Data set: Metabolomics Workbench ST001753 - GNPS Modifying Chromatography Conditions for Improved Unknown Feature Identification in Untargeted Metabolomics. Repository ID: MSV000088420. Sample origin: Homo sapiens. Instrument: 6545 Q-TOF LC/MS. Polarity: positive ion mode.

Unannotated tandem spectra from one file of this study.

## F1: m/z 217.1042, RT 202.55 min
55.936 | 6
72.937 | 15
80.946 | 11
81.954 | 5
84.934 | 12
100.072 | 14
140.872 | 29
142.907 | 11
142.938 | 1
154.943 | 6
156.866 | 14
217.102 | 100

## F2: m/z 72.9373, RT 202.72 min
42.033 | 7
44.049 | 100
45.033 | 49
45.085 | 3
45.126 | 2
55.053 | 13
55.935 | 74
56.025 | 4
56.051 | 18
56.935 | 7
57.034 | 7
57.057 | 22
72.938 | 77

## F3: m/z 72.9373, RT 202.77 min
41.039 | 13
42.033 | 12
44.050 | 100
45.015 | 14
45.034 | 61
55.934 | 6
57.058 | 12
72.937 | 76

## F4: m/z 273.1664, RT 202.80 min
69.953 | 9
71.048 | 12
164.873 | 48
169.871 | 10
180.906 | 7
208.870 | 6
210.909 | 3
228.127 | 3
273.166 | 100

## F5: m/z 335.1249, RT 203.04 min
43.020 | 2
89.060 | 35
89.095 | 1
125.095 | 17
135.115 | 45
177.107 | 15
220.895 | 42
220.941 | 3
221.928 | 15
259.000 | 5
275.065 | 19
275.099 | 3
275.236 | 9
290.045 | 6
290.953 | 20
335.125 | 100

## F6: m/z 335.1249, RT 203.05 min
107.086 | 23
111.117 | 4
154.866 | 9
202.130 | 24
259.985 | 31
303.142 | 16
303.222 | 17
335.125 | 100

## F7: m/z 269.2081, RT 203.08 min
57.069 | 66
71.082 | 25
73.039 | 100
83.009 | 48
111.117 | 45
160.039 | 60
269.205 | 38

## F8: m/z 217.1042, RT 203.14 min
64.978 | 14
84.936 | 11
97.099 | 15
140.870 | 29
140.910 | 2
156.864 | 24
157.064 | 7
157.865 | 19
157.892 | 3
159.009 | 7
167.854 | 18
172.141 | 6
172.989 | 32
184.861 | 11
217.105 | 100

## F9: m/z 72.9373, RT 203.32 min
41.038 | 22
42.034 | 46
43.018 | 23
44.049 | 100
45.015 | 14
45.033 | 51
45.053 | 20
45.275 | 4
45.398 | 5
55.934 | 96
56.380 | 4
57.056 | 27
70.066 | 3
71.071 | 14
72.937 | 42

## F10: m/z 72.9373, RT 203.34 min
42.034 | 27
43.018 | 38
44.011 | 13
44.050 | 76
44.075 | 2
45.034 | 40
45.052 | 6
45.738 | 2
46.066 | 2
55.935 | 58
56.048 | 3
58.059 | 7
72.937 | 100

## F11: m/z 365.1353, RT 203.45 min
64.974 | 1
69.068 | 8
133.082 | 10
151.110 | 8
243.093 | 16
243.160 | 1
271.874 | 5
365.133 | 100

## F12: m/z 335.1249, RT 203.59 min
46.066 | 1
91.053 | 4
97.062 | 2
145.098 | 14
151.098 | 12
157.007 | 8
191.052 | 10
191.951 | 1
227.102 | 4
257.190 | 4
289.175 | 6
302.863 | 2
303.151 | 6
335.125 | 100

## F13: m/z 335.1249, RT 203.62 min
64.976 | 32
90.974 | 19
91.053 | 23
123.114 | 27
214.851 | 6
258.991 | 30
259.999 | 9
267.735 | 3
289.175 | 6
290.936 | 17
303.151 | 18
305.031 | 15
335.123 | 100

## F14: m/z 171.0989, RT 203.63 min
83.086 | 55
84.956 | 24
92.966 | 65
96.938 | 100
96.977 | 4
97.942 | 78
98.006 | 2
98.921 | 34
98.960 | 40
111.045 | 55
139.885 | 27
144.078 | 39

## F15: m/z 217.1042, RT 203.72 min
55.935 | 22
80.949 | 62
80.987 | 4
98.917 | 14
111.892 | 37
114.034 | 31
155.066 | 12
156.856 | 24
168.865 | 26
184.868 | 13
198.862 | 27
217.103 | 100

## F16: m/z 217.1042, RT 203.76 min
51.939 | 19
72.937 | 12
106.969 | 16
125.025 | 5
156.868 | 8
157.198 | 1
167.856 | 24
184.863 | 35
217.102 | 100

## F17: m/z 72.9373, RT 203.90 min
42.033 | 11
42.046 | 3
43.017 | 6
44.050 | 26
44.996 | 8
45.034 | 58
45.193 | 4
55.935 | 87
56.026 | 13
57.035 | 8
58.023 | 13
72.936 | 100

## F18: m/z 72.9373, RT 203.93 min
41.027 | 4
42.999 | 7
43.017 | 2
45.033 | 11
46.994 | 6
55.934 | 100
56.049 | 19
57.056 | 7
72.937 | 80

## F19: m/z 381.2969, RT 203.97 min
80.024 | 29
90.977 | 24
133.082 | 44
133.108 | 5
165.062 | 6
221.110 | 10
226.159 | 6
267.119 | 23
317.209 | 18
349.197 | 30
349.239 | 4
376.070 | 3
381.296 | 100

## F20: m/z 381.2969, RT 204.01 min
73.039 | 81
90.977 | 14
109.100 | 61
135.118 | 20
252.085 | 65
290.934 | 14
314.213 | 31
314.249 | 6
340.194 | 12
349.181 | 24
349.203 | 10
349.233 | 100
349.291 | 6
363.291 | 62
363.371 | 3
381.297 | 93

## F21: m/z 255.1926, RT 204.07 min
64.978 | 10
70.941 | 47
93.068 | 3
97.104 | 34
125.097 | 17
164.070 | 23
255.195 | 100

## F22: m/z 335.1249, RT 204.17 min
108.864 | 10
163.878 | 3
189.013 | 2
215.882 | 7
253.077 | 15
259.012 | 7
286.055 | 7
289.135 | 13
295.188 | 19
303.228 | 21
335.127 | 100

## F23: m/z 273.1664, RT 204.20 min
83.082 | 9
83.116 | 1
115.957 | 5
120.882 | 12
120.922 | 1
151.955 | 2
157.077 | 4
164.872 | 25
165.213 | 1
166.869 | 4
199.106 | 7
199.134 | 1
210.914 | 1
240.885 | 5
255.166 | 4
256.165 | 8
273.167 | 100

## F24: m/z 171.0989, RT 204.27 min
56.058 | 71
57.936 | 98
67.956 | 27
78.950 | 30
93.974 | 74
94.973 | 100
95.006 | 5
97.934 | 45
99.943 | 14
153.101 | 17

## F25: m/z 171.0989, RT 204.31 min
53.939 | 30
67.053 | 55
67.074 | 4
70.980 | 30
83.084 | 47
84.112 | 22
86.944 | 80
86.973 | 8
94.975 | 100
96.923 | 67
96.937 | 41
98.960 | 50
122.969 | 35
140.894 | 95
171.096 | 47

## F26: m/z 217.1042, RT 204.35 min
84.938 | 68
84.968 | 2
156.864 | 57
166.862 | 35
217.101 | 100

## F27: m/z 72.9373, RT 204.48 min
42.033 | 19
43.018 | 8
43.055 | 8
44.050 | 76
45.033 | 44
45.168 | 3
55.934 | 44
56.050 | 10
57.058 | 8
58.066 | 6
70.064 | 10
71.068 | 8
72.937 | 100

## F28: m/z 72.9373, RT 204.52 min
41.039 | 24
41.124 | 3
42.034 | 47
43.018 | 33
43.032 | 29
43.486 | 8
44.013 | 23
44.050 | 73
44.105 | 3
45.032 | 8
55.935 | 75
57.055 | 8
72.937 | 100

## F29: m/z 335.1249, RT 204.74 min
40.961 | 7
67.054 | 36
67.090 | 2
201.101 | 8
219.172 | 58
293.073 | 2
303.152 | 2
335.125 | 100

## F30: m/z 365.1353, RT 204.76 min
85.101 | 12
90.974 | 6
99.984 | 5
158.966 | 4
184.207 | 2
185.035 | 9
243.091 | 4
244.109 | 7
287.058 | 7
296.905 | 1
300.857 | 6
301.221 | 6
301.275 | 1
305.102 | 7
307.188 | 1
333.234 | 7
365.133 | 100
